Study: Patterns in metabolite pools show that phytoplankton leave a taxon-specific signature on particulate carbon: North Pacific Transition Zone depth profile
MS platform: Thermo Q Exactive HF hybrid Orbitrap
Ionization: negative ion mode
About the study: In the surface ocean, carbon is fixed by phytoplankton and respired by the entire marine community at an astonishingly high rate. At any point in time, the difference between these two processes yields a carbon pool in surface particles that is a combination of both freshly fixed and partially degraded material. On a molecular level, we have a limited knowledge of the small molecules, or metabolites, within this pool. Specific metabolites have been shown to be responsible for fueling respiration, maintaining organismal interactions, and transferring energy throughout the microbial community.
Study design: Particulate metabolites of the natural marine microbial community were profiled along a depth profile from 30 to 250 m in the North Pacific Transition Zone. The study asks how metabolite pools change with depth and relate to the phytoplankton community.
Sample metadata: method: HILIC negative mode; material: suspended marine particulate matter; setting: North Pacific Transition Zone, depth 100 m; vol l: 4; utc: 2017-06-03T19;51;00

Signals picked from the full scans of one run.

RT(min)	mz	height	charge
0.10	162.893	1.8e6	-
0.10	114.933	9.6e5	-
0.10	118.926	5.7e5	-
0.12	74.024	1.6e6	-
0.13	88.003	7.5e5	-
0.13	115.003	7.5e5	-
0.13	137.024	6.2e5	-
0.15	162.960	1.2e7	1
0.15	334.897	4.5e6	1
0.15	122.967	4.5e6	-
0.15	166.957	4.4e6	-
0.15	268.925	1.6e6	-
0.15	506.833	8.5e5	-
0.16	228.932	1.0e7	1
0.16	188.939	6.9e6	1
0.16	294.904	6.7e6	1
0.16	100.985	5.6e6	-
0.16	400.869	4.2e6	1
0.16	80.011	2.3e6	-
0.16	144.975	1.7e6	-
0.16	347.886	1.5e6	-
0.16	184.968	1.4e6	-
0.16	367.883	1.2e6	-
0.16	440.861	1.2e6	-
0.16	60.983	1.0e6	-
0.16	272.922	9.3e5	-
0.16	612.798	6.1e5	-
0.16	206.950	5.4e5	-
0.18	156.012	2.5e6	1
0.18	61.017	7.5e5	-
0.21	103.039	1.8e6	-
0.21	60.869	6.2e5	-
0.22	114.935	3.8e6	-
0.22	116.934	1.8e6	-
0.24	60.870	6.7e5	-
0.27	60.983	1.1e6	-
0.35	60.870	8.1e5	-
0.36	106.040	2.5e6	-
0.39	60.983	1.1e6	-
0.39	61.115	8.1e5	-
0.42	61.017	8.5e5	-
0.56	61.002	6.1e5	-
0.56	60.870	6.0e5	-
0.58	106.040	2.7e6	-
0.58	83.024	1.2e6	-
0.58	107.035	6.2e5	-
0.58	109.040	5.4e5	-
0.62	60.870	6.5e5	-
0.64	60.983	1.1e6	-
0.67	60.967	9.4e5	-
0.69	60.870	7.3e5	-
0.87	103.039	1.6e6	-
0.89	60.870	8.0e5	-
0.94	106.040	2.0e6	-
0.94	83.024	9.2e5	-
0.95	60.983	1.2e6	-
0.97	60.982	8.4e5	-
1.15	61.002	1.1e6	-
1.23	100.985	8.5e5	-
1.25	114.935	2.7e6	-
1.28	106.040	2.4e6	-
1.28	60.983	9.9e5	-
1.28	107.035	5.7e5	-
1.36	60.983	1.1e6	-
1.39	114.935	2.7e6	-
1.42	60.983	1.0e6	-
1.53	106.040	2.6e6	-
1.53	107.035	6.1e5	-
1.55	60.967	6.7e5	-
1.64	114.935	2.9e6	-
1.64	60.983	1.3e6	-
1.67	60.967	9.2e5	-
1.67	162.982	6.1e5	-
1.70	171.139	6.7e5	-
1.72	186.154	9.6e5	-
1.76	157.123	2.5e6	1
1.76	172.139	2.2e6	1
1.79	106.040	2.0e6	-
1.79	107.035	5.1e5	-
1.84	114.935	2.6e6	-
1.84	60.870	8.9e5	-
1.85	60.983	1.3e6	-
1.87	143.107	1.2e6	-
1.87	356.250	5.2e5	-
1.88	83.024	8.5e5	-
1.93	60.983	1.2e6	-
1.96	94.980	1.6e6	-
2.00	129.091	5.1e5	-
2.02	60.870	7.0e5	-
2.07	103.039	1.6e6	-
2.11	60.870	7.6e5	-
2.14	114.935	2.7e6	-
2.17	60.967	8.9e5	-
2.17	61.017	6.6e5	-
2.20	103.039	1.7e6	-
2.20	115.075	1.3e6	-
2.26	91.021	3.4e6	1
2.26	106.040	1.5e6	-
2.28	163.076	5.9e5	-
2.31	237.125	1.0e6	-
